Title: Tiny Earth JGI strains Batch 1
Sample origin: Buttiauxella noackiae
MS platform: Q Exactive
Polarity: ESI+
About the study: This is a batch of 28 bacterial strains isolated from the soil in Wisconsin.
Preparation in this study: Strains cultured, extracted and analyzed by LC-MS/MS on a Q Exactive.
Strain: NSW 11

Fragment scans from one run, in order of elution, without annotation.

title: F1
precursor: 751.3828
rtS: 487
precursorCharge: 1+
mass_to_charge: [70.067, 86.099, 136.079, 155.085, 183.154, 203.107, 226.124, 229.160, 244.135, 428.224]
rel: [999, 152, 139, 85, 88, 155, 105, 237, 81, 230]

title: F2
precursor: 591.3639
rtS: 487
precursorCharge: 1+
mass_to_charge: [56.052, 70.067, 86.099, 104.056, 110.074, 116.073, 183.153, 185.096, 211.149, 229.160]
rel: [68, 999, 124, 187, 104, 66, 113, 69, 88, 443]

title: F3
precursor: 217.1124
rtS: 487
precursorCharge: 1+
mass_to_charge: [70.067, 72.083, 86.099, 98.062, 98.978, 110.074, 116.073, 120.083, 183.153, 211.148]
rel: [999, 141, 372, 53, 60, 186, 516, 249, 59, 284]

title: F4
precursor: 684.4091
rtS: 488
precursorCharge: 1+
mass_to_charge: [70.067, 72.083, 86.099, 136.079, 183.154, 203.107, 211.149, 229.160, 244.135, 428.223]
rel: [999, 86, 183, 108, 121, 122, 98, 220, 301, 211]

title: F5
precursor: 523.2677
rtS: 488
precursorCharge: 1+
mass_to_charge: [70.067, 72.083, 86.099, 104.055, 110.074, 136.079, 183.153, 211.148, 223.160, 229.159]
rel: [999, 65, 102, 86, 183, 109, 87, 70, 60, 488]

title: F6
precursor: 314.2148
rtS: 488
mass_to_charge: [70.067, 72.083, 86.099, 104.056, 110.074, 116.073, 120.084, 229.159, 230.163, 251.155]
rel: [675, 128, 221, 67, 139, 206, 55, 999, 110, 88]

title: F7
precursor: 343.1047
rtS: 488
mass_to_charge: [70.067, 72.083, 86.099, 104.055, 110.074, 116.073, 211.149, 229.159, 230.163, 251.155]
rel: [503, 84, 136, 54, 90, 98, 72, 999, 114, 113]

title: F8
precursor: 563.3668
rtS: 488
mass_to_charge: [70.067, 86.099, 104.056, 110.074, 136.079, 183.153, 211.149, 229.160, 230.163, 251.155]
rel: [999, 98, 121, 82, 120, 124, 110, 722, 76, 63]

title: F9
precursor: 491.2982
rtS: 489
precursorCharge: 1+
mass_to_charge: [70.068, 86.099, 110.074, 136.079, 183.154, 211.149, 223.161, 229.160, 230.164, 251.156]
rel: [936, 136, 279, 108, 161, 167, 185, 999, 116, 179]

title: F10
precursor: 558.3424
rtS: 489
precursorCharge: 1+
mass_to_charge: [70.067, 72.083, 86.099, 104.055, 110.074, 136.079, 183.153, 211.148, 229.159, 230.163]
rel: [999, 62, 107, 95, 77, 100, 118, 113, 533, 65]

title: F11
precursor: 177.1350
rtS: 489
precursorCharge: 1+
mass_to_charge: [70.067, 72.083, 86.099, 98.978, 110.074, 116.073, 116.989, 120.083, 132.961, 149.026]
rel: [999, 133, 494, 528, 268, 933, 96, 256, 91, 172]

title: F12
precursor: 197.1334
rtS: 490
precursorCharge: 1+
mass_to_charge: [70.067, 72.083, 86.099, 98.062, 98.978, 110.074, 116.073, 120.083, 149.026, 183.153]
rel: [999, 113, 433, 47, 204, 257, 730, 268, 49, 58]

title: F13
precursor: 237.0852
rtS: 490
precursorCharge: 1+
mass_to_charge: [70.067, 72.083, 86.099, 110.074, 116.073, 120.084, 183.153, 211.149, 229.159, 230.163]
rel: [999, 107, 354, 203, 500, 248, 54, 189, 746, 78]

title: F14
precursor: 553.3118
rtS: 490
mass_to_charge: [70.067, 72.083, 86.099, 110.074, 136.079, 183.153, 211.149, 229.160, 230.163, 251.155]
rel: [999, 69, 114, 87, 120, 141, 143, 640, 84, 75]

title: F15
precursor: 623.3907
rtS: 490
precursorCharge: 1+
mass_to_charge: [70.067, 86.099, 104.055, 110.074, 116.073, 183.153, 211.149, 223.160, 229.159, 251.155]
rel: [999, 166, 99, 242, 122, 245, 227, 132, 426, 141]

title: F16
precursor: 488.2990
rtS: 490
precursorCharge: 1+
mass_to_charge: [70.067, 86.099, 110.074, 116.073, 136.079, 183.153, 211.149, 223.160, 229.159, 251.155]
rel: [999, 149, 266, 87, 94, 114, 117, 97, 543, 116]

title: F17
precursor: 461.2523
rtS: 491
mass_to_charge: [70.067, 86.099, 110.074, 116.073, 183.153, 211.149, 223.160, 229.159, 230.163, 251.155]
rel: [907, 154, 255, 111, 154, 204, 160, 999, 117, 240]

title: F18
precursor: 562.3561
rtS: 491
mass_to_charge: [70.067, 86.099, 110.074, 136.079, 183.153, 211.149, 223.160, 229.160, 251.156, 326.214]
rel: [999, 127, 142, 100, 201, 207, 118, 763, 146, 118]

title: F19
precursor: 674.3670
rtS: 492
mass_to_charge: [70.067, 72.083, 86.099, 129.105, 136.079, 183.154, 203.107, 211.149, 229.160, 244.135]
rel: [999, 85, 189, 80, 101, 129, 106, 103, 135, 151]

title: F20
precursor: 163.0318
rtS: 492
mass_to_charge: [70.067, 72.083, 86.099, 98.978, 110.074, 116.073, 116.989, 120.083, 132.961, 149.026]
rel: [766, 94, 440, 603, 251, 999, 132, 184, 75, 156]

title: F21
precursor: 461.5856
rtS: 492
mass_to_charge: [70.067, 86.099, 110.074, 116.073, 136.079, 183.153, 211.149, 223.160, 229.159, 251.155]
rel: [999, 178, 285, 112, 97, 170, 201, 161, 639, 204]

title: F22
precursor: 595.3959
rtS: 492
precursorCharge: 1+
mass_to_charge: [70.067, 86.099, 110.074, 116.073, 183.153, 211.149, 223.160, 229.159, 244.134, 251.155]
rel: [999, 191, 211, 128, 245, 233, 131, 339, 72, 129]

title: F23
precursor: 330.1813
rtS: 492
mass_to_charge: [70.067, 72.083, 86.099, 110.074, 116.073, 211.148, 223.160, 229.159, 230.163, 251.155]
rel: [741, 123, 241, 235, 239, 165, 127, 999, 114, 320]

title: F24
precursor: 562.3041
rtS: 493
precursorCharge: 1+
mass_to_charge: [70.067, 86.099, 110.074, 116.074, 183.153, 211.149, 223.160, 229.160, 251.156, 326.214]
rel: [999, 165, 130, 126, 231, 323, 121, 987, 199, 172]

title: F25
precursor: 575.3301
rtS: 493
mass_to_charge: [70.067, 86.099, 110.074, 116.073, 183.153, 211.149, 223.160, 229.159, 251.155, 326.214]
rel: [999, 187, 225, 132, 265, 257, 145, 300, 158, 88]

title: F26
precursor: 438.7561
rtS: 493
mass_to_charge: [70.067, 72.083, 86.099, 110.074, 116.073, 183.153, 211.148, 223.160, 229.159, 251.155]
rel: [999, 106, 201, 327, 130, 160, 189, 157, 541, 209]

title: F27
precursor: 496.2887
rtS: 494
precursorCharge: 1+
mass_to_charge: [70.067, 86.099, 110.074, 116.073, 136.079, 183.153, 211.149, 223.160, 229.159, 251.155]
rel: [999, 182, 423, 109, 87, 175, 180, 170, 436, 192]

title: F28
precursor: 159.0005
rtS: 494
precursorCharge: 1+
mass_to_charge: [70.067, 72.083, 86.099, 98.978, 110.074, 116.073, 116.989, 120.083, 132.961, 149.026]
rel: [742, 87, 407, 577, 262, 999, 142, 185, 69, 182]

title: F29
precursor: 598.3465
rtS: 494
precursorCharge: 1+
mass_to_charge: [70.067, 86.099, 110.074, 116.073, 183.153, 211.148, 223.160, 229.159, 251.155, 326.214]
rel: [999, 195, 260, 146, 307, 275, 166, 297, 160, 75]

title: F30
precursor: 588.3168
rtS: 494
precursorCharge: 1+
mass_to_charge: [70.067, 86.099, 110.074, 116.073, 183.153, 211.149, 223.160, 229.159, 251.155, 326.214]
rel: [999, 209, 243, 149, 285, 281, 159, 299, 159, 85]

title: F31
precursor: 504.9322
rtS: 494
mass_to_charge: [70.067, 72.083, 86.099, 110.074, 116.073, 183.153, 211.148, 223.160, 229.159, 251.155]
rel: [999, 87, 176, 385, 108, 160, 169, 154, 387, 203]

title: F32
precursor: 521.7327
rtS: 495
mass_to_charge: [70.067, 72.083, 86.099, 110.074, 116.073, 183.153, 211.148, 223.160, 229.159, 251.155]
rel: [999, 83, 172, 411, 104, 179, 187, 169, 400, 191]

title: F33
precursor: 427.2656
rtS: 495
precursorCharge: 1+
mass_to_charge: [70.067, 72.083, 86.099, 110.074, 116.073, 183.153, 211.148, 223.160, 229.159, 251.155]
rel: [999, 114, 222, 393, 158, 169, 224, 196, 382, 257]

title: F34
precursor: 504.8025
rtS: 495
mass_to_charge: [70.067, 72.083, 86.099, 110.074, 116.073, 183.153, 211.148, 223.160, 229.159, 251.155]
rel: [999, 89, 197, 498, 141, 208, 221, 215, 399, 258]

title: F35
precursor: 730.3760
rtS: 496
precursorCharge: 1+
mass_to_charge: [70.067, 72.083, 86.099, 120.084, 136.079, 183.154, 203.107, 229.160, 244.135, 245.119]
rel: [999, 102, 182, 77, 104, 81, 119, 96, 117, 105]

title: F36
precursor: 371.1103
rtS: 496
mass_to_charge: [70.067, 72.083, 86.099, 110.074, 116.073, 183.153, 211.149, 223.160, 229.159, 251.155]
rel: [999, 158, 292, 329, 215, 162, 263, 200, 615, 396]

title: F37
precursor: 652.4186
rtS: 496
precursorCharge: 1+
mass_to_charge: [70.067, 86.099, 110.074, 116.074, 178.138, 183.154, 211.149, 223.160, 229.160, 251.156]
rel: [999, 208, 368, 171, 103, 321, 278, 195, 97, 169]

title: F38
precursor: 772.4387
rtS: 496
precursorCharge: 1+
mass_to_charge: [70.067, 72.083, 86.099, 129.105, 136.079, 183.154, 203.107, 226.124, 229.160, 244.135]
rel: [999, 105, 163, 92, 136, 97, 155, 95, 106, 99]

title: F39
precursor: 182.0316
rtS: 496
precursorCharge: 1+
mass_to_charge: [70.067, 72.083, 86.099, 98.978, 110.074, 116.073, 116.989, 117.077, 120.083, 149.026]
rel: [916, 97, 444, 380, 302, 999, 89, 56, 216, 153]

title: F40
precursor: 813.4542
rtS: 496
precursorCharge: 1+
mass_to_charge: [70.067, 72.083, 86.099, 136.079, 183.154, 197.133, 203.107, 226.124, 229.160, 244.135]
rel: [999, 111, 155, 153, 111, 89, 183, 92, 90, 90]

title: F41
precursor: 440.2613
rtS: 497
mass_to_charge: [70.067, 72.083, 86.099, 110.074, 116.073, 183.153, 211.148, 223.160, 229.159, 251.155]
rel: [999, 121, 248, 477, 177, 211, 276, 264, 371, 350]

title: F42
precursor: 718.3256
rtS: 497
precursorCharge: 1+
mass_to_charge: [70.067, 72.083, 86.099, 136.079, 183.154, 203.107, 211.149, 229.160, 244.135, 245.119]
rel: [999, 102, 175, 99, 111, 117, 91, 97, 131, 117]

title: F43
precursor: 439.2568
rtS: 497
mass_to_charge: [70.067, 72.083, 86.099, 110.074, 116.073, 183.153, 211.148, 223.160, 229.159, 251.155]
rel: [999, 129, 268, 448, 179, 197, 252, 234, 367, 343]

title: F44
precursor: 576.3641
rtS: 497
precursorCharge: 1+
mass_to_charge: [70.068, 86.099, 110.074, 116.074, 183.154, 211.149, 223.161, 229.160, 251.156, 326.215]
rel: [999, 220, 265, 175, 328, 371, 197, 291, 297, 259]

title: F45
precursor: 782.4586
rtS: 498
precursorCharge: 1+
mass_to_charge: [70.067, 72.083, 84.083, 86.099, 129.105, 136.079, 183.154, 203.107, 211.149, 226.124]
rel: [999, 125, 77, 170, 80, 129, 126, 137, 98, 83]

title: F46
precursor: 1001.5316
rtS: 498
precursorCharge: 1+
mass_to_charge: [70.068, 84.083, 86.099, 129.106, 183.154, 211.149, 226.124, 229.160, 553.348, 576.365]
rel: [999, 140, 270, 131, 192, 186, 127, 290, 135, 170]

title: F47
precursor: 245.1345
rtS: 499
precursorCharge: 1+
mass_to_charge: [70.067, 72.083, 86.099, 110.074, 116.074, 120.084, 211.149, 223.160, 229.160, 245.134]
rel: [999, 89, 313, 298, 632, 346, 198, 120, 247, 386]

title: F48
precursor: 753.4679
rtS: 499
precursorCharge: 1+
mass_to_charge: [70.067, 72.083, 86.099, 120.084, 136.079, 183.154, 203.107, 211.149, 217.123, 245.119]
rel: [999, 123, 159, 88, 102, 134, 110, 115, 87, 149]

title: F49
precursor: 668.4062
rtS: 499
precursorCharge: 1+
mass_to_charge: [70.067, 72.083, 86.099, 136.079, 183.154, 211.149, 217.123, 229.160, 244.135, 245.119]
rel: [999, 105, 216, 84, 199, 191, 86, 91, 105, 136]

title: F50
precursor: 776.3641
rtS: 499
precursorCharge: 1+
mass_to_charge: [70.067, 72.083, 86.099, 129.105, 136.079, 183.154, 203.107, 211.149, 217.124, 312.199]
rel: [999, 138, 169, 82, 120, 181, 103, 150, 122, 107]

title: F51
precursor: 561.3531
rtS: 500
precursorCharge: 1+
mass_to_charge: [70.067, 86.099, 110.074, 116.073, 183.153, 211.148, 223.160, 229.159, 251.155, 326.214]
rel: [999, 212, 247, 176, 329, 349, 189, 221, 230, 142]

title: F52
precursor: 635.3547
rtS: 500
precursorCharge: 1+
mass_to_charge: [70.067, 86.099, 110.074, 116.073, 178.138, 183.153, 211.149, 223.160, 229.159, 251.155]
rel: [999, 198, 340, 165, 92, 334, 279, 178, 103, 159]

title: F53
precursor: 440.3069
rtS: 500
mass_to_charge: [70.067, 86.099, 110.074, 116.073, 183.153, 211.148, 223.160, 229.159, 251.155, 326.213]
rel: [999, 275, 541, 207, 230, 317, 291, 284, 437, 145]

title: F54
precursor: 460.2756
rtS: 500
mass_to_charge: [70.067, 86.099, 110.074, 116.073, 183.153, 211.148, 223.160, 229.159, 251.155, 326.213]
rel: [999, 262, 563, 207, 256, 338, 308, 274, 447, 162]

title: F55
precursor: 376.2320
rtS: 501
mass_to_charge: [70.067, 86.099, 110.074, 116.073, 183.153, 211.148, 223.160, 229.159, 251.155, 326.213]
rel: [999, 293, 408, 266, 189, 357, 270, 277, 495, 199]

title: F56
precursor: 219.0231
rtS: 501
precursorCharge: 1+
mass_to_charge: [70.067, 72.083, 86.099, 98.062, 110.074, 116.073, 120.083, 183.153, 211.148, 217.138]
rel: [999, 88, 300, 45, 300, 770, 310, 47, 130, 52]

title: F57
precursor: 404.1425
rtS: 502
mass_to_charge: [70.067, 72.083, 86.099, 110.074, 116.073, 183.153, 211.149, 223.160, 229.159, 251.155]
rel: [999, 156, 283, 418, 214, 184, 306, 247, 245, 425]

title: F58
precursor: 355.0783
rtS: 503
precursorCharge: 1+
mass_to_charge: [70.067, 72.083, 86.099, 110.074, 116.073, 211.148, 223.160, 229.159, 251.155, 326.213]
rel: [999, 176, 305, 396, 272, 302, 250, 275, 478, 164]

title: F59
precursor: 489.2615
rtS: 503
mass_to_charge: [70.067, 86.099, 110.074, 116.073, 183.153, 211.148, 223.160, 229.159, 251.155, 326.213]
rel: [999, 265, 623, 194, 258, 322, 313, 215, 394, 133]

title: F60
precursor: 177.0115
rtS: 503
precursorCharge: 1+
mass_to_charge: [70.067, 72.083, 86.099, 98.978, 110.074, 116.073, 117.076, 120.083, 132.961, 149.026]
rel: [999, 81, 285, 333, 284, 930, 51, 281, 54, 115]

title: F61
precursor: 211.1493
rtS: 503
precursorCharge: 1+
mass_to_charge: [70.067, 71.071, 72.083, 86.099, 98.978, 110.074, 116.073, 120.083, 211.148]
rel: [999, 44, 82, 251, 49, 223, 645, 297, 80]

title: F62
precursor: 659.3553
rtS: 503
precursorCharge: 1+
mass_to_charge: [70.067, 86.099, 110.074, 116.073, 178.138, 183.153, 211.149, 223.160, 245.118, 251.155]
rel: [999, 211, 414, 190, 106, 354, 335, 200, 110, 191]

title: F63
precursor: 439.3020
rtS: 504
mass_to_charge: [70.067, 72.083, 86.099, 110.074, 116.073, 183.153, 211.148, 223.160, 229.159, 251.155]
rel: [999, 142, 267, 471, 192, 194, 244, 228, 240, 376]

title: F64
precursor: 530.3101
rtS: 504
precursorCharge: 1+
mass_to_charge: [70.067, 86.099, 110.074, 116.073, 183.153, 211.148, 223.160, 229.159, 251.155, 326.213]
rel: [999, 231, 598, 174, 297, 303, 268, 180, 310, 124]

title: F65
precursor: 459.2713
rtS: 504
mass_to_charge: [70.067, 86.099, 110.074, 116.073, 183.153, 211.148, 223.160, 229.159, 251.155, 326.213]
rel: [999, 260, 529, 207, 252, 351, 290, 220, 392, 148]

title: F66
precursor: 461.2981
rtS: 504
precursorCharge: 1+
mass_to_charge: [70.067, 86.099, 110.074, 116.073, 183.153, 211.149, 223.160, 229.160, 251.156, 326.214]
rel: [999, 268, 568, 215, 285, 399, 354, 252, 470, 160]

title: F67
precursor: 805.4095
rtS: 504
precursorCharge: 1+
mass_to_charge: [70.067, 72.083, 86.099, 136.079, 183.154, 211.149, 217.123, 226.124, 245.119, 312.199]
rel: [999, 115, 149, 132, 167, 123, 96, 76, 83, 78]

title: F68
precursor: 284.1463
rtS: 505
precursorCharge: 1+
mass_to_charge: [70.067, 72.083, 86.099, 110.074, 116.073, 120.083, 154.077, 229.159, 245.133, 251.155]
rel: [999, 89, 185, 193, 286, 402, 96, 123, 206, 175]

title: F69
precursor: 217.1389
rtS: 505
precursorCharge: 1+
mass_to_charge: [70.067, 72.083, 86.099, 98.062, 98.978, 110.074, 116.073, 120.083, 211.148, 217.138]
rel: [999, 81, 269, 59, 46, 274, 715, 387, 124, 63]

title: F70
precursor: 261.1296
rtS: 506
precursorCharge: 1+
mass_to_charge: [70.067, 72.083, 86.099, 110.074, 116.073, 120.083, 154.077, 229.159, 245.133, 251.155]
rel: [999, 85, 210, 200, 416, 338, 66, 106, 302, 157]

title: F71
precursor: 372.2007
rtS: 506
mass_to_charge: [70.067, 72.083, 86.099, 110.074, 116.073, 183.153, 211.148, 223.160, 229.159, 251.155]
rel: [999, 157, 262, 330, 209, 123, 222, 174, 213, 316]

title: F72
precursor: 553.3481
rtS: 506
mass_to_charge: [70.067, 86.099, 110.074, 116.073, 183.153, 211.148, 223.160, 229.159, 251.155, 326.214]
rel: [999, 219, 215, 183, 285, 344, 169, 181, 209, 135]

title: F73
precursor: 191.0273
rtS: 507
mass_to_charge: [70.067, 71.071, 72.083, 86.099, 98.978, 110.074, 116.073, 120.083, 183.153]
rel: [999, 44, 80, 239, 227, 227, 688, 326, 44]

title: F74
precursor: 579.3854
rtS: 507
mass_to_charge: [70.067, 86.099, 110.074, 116.073, 183.153, 211.149, 223.160, 229.159, 251.155, 326.214]
rel: [999, 225, 275, 184, 311, 332, 182, 159, 217, 143]

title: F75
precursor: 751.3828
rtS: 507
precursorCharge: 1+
mass_to_charge: [70.067, 72.083, 84.083, 86.099, 120.084, 136.079, 183.154, 211.149, 217.139, 245.119]
rel: [999, 89, 63, 149, 77, 81, 87, 68, 70, 148]

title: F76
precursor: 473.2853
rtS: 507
mass_to_charge: [70.067, 72.083, 86.099, 110.074, 116.073, 183.153, 211.149, 223.160, 229.159, 251.155]
rel: [999, 104, 236, 537, 163, 199, 216, 222, 186, 277]

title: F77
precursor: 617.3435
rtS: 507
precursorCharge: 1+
mass_to_charge: [70.067, 86.099, 110.074, 116.073, 183.153, 211.149, 223.160, 245.118, 251.155, 326.214]
rel: [999, 228, 326, 195, 351, 353, 195, 132, 214, 124]

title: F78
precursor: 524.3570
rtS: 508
mass_to_charge: [70.067, 86.099, 110.074, 116.073, 183.153, 211.149, 223.160, 229.159, 251.155, 326.214]
rel: [999, 242, 562, 168, 247, 293, 261, 199, 325, 138]

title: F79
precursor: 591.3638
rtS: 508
mass_to_charge: [70.067, 86.099, 110.074, 116.073, 183.153, 211.149, 223.160, 229.160, 245.118, 251.156]
rel: [999, 221, 241, 167, 255, 265, 140, 137, 109, 152]

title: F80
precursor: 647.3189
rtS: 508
mass_to_charge: [70.067, 86.099, 110.074, 116.073, 183.153, 211.149, 223.160, 245.119, 251.155, 326.214]
rel: [999, 218, 326, 191, 338, 331, 205, 208, 197, 95]

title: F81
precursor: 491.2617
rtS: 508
mass_to_charge: [70.067, 72.083, 86.099, 110.074, 116.073, 183.153, 211.148, 223.160, 229.159, 251.155]
rel: [999, 105, 240, 517, 151, 217, 229, 225, 204, 282]

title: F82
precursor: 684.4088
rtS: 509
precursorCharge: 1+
mass_to_charge: [70.067, 72.083, 84.083, 86.099, 120.084, 136.079, 183.154, 211.149, 217.139, 245.119]
rel: [999, 79, 73, 179, 65, 86, 91, 73, 63, 153]

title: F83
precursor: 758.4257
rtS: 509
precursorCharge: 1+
mass_to_charge: [70.067, 72.083, 86.099, 120.084, 129.105, 136.079, 183.153, 217.138, 226.124, 245.119]
rel: [999, 95, 164, 100, 78, 116, 100, 87, 80, 149]

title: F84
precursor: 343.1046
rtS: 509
mass_to_charge: [70.067, 72.083, 86.099, 110.074, 116.073, 211.148, 223.160, 229.159, 251.155, 326.213]
rel: [999, 167, 275, 218, 240, 210, 126, 308, 314, 130]

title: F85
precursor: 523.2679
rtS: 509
mass_to_charge: [70.067, 86.099, 110.074, 116.073, 183.153, 211.149, 223.160, 229.159, 245.118, 251.155]
rel: [999, 243, 505, 156, 210, 252, 233, 193, 120, 302]

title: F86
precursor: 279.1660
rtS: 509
mass_to_charge: [70.067, 72.083, 86.099, 98.062, 110.074, 116.073, 120.083, 229.159, 245.133, 251.155]
rel: [999, 91, 187, 82, 160, 319, 390, 153, 245, 129]

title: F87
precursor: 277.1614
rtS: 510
mass_to_charge: [70.067, 72.083, 86.099, 98.062, 110.074, 116.073, 120.083, 229.159, 245.133, 251.155]
rel: [999, 88, 184, 91, 161, 291, 398, 159, 251, 135]

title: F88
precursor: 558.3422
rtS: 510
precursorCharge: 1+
mass_to_charge: [70.067, 72.083, 84.083, 86.099, 110.074, 116.073, 120.084, 183.153, 211.149, 229.159]
rel: [999, 84, 81, 195, 186, 118, 83, 180, 138, 94]

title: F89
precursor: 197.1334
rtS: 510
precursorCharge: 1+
mass_to_charge: [70.067, 71.071, 72.083, 86.099, 98.062, 98.978, 110.074, 116.073, 120.083]
rel: [999, 45, 80, 226, 47, 140, 197, 605, 366]

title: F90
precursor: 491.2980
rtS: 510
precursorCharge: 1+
mass_to_charge: [70.067, 86.099, 110.074, 116.073, 183.153, 211.148, 223.160, 229.159, 251.155, 326.213]
rel: [999, 260, 449, 178, 211, 290, 250, 330, 380, 129]

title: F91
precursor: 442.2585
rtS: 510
mass_to_charge: [70.067, 72.083, 86.099, 110.074, 116.073, 183.153, 211.148, 223.160, 229.159, 251.155]
rel: [999, 122, 251, 327, 153, 160, 200, 168, 257, 238]

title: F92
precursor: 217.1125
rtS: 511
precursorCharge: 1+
mass_to_charge: [70.067, 71.071, 72.083, 86.099, 98.062, 110.074, 116.073, 120.083, 183.153, 211.148]
rel: [999, 46, 86, 229, 66, 191, 507, 412, 46, 110]

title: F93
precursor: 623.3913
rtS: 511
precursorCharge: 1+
mass_to_charge: [70.067, 86.099, 110.074, 116.073, 183.153, 211.149, 223.160, 245.118, 251.155, 326.214]
rel: [999, 212, 285, 158, 284, 260, 154, 130, 156, 88]

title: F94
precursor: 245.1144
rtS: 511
mass_to_charge: [70.067, 72.083, 86.099, 98.063, 110.074, 116.074, 120.084, 211.149, 217.139, 229.160]
rel: [999, 81, 217, 79, 179, 555, 542, 124, 96, 254]

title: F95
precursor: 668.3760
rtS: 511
mass_to_charge: [70.067, 72.083, 86.099, 136.079, 183.153, 211.149, 217.138, 229.160, 244.134, 245.118]
rel: [999, 80, 187, 89, 125, 103, 83, 76, 78, 228]

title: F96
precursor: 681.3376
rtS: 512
mass_to_charge: [70.067, 72.083, 86.099, 120.084, 136.079, 183.153, 211.149, 217.138, 229.160, 245.119]
rel: [999, 77, 177, 77, 85, 112, 89, 104, 73, 249]

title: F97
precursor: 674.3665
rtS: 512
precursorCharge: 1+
mass_to_charge: [70.067, 72.083, 84.083, 86.099, 116.073, 183.153, 211.149, 229.160, 244.134, 245.119]
rel: [999, 92, 68, 186, 66, 102, 77, 66, 86, 146]

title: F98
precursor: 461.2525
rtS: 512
mass_to_charge: [70.067, 72.083, 86.099, 110.074, 116.073, 183.153, 223.160, 229.159, 244.134, 251.155]
rel: [999, 121, 205, 289, 137, 171, 121, 413, 156, 199]

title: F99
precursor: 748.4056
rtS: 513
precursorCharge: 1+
mass_to_charge: [70.067, 72.083, 86.099, 120.084, 136.079, 183.153, 203.107, 217.139, 244.135, 245.119]
rel: [999, 80, 149, 80, 82, 69, 73, 84, 76, 195]

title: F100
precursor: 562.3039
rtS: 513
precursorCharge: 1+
mass_to_charge: [70.067, 86.099, 110.074, 116.073, 120.084, 183.153, 211.149, 229.159, 245.118, 251.155]
rel: [999, 202, 151, 135, 123, 183, 174, 166, 137, 94]
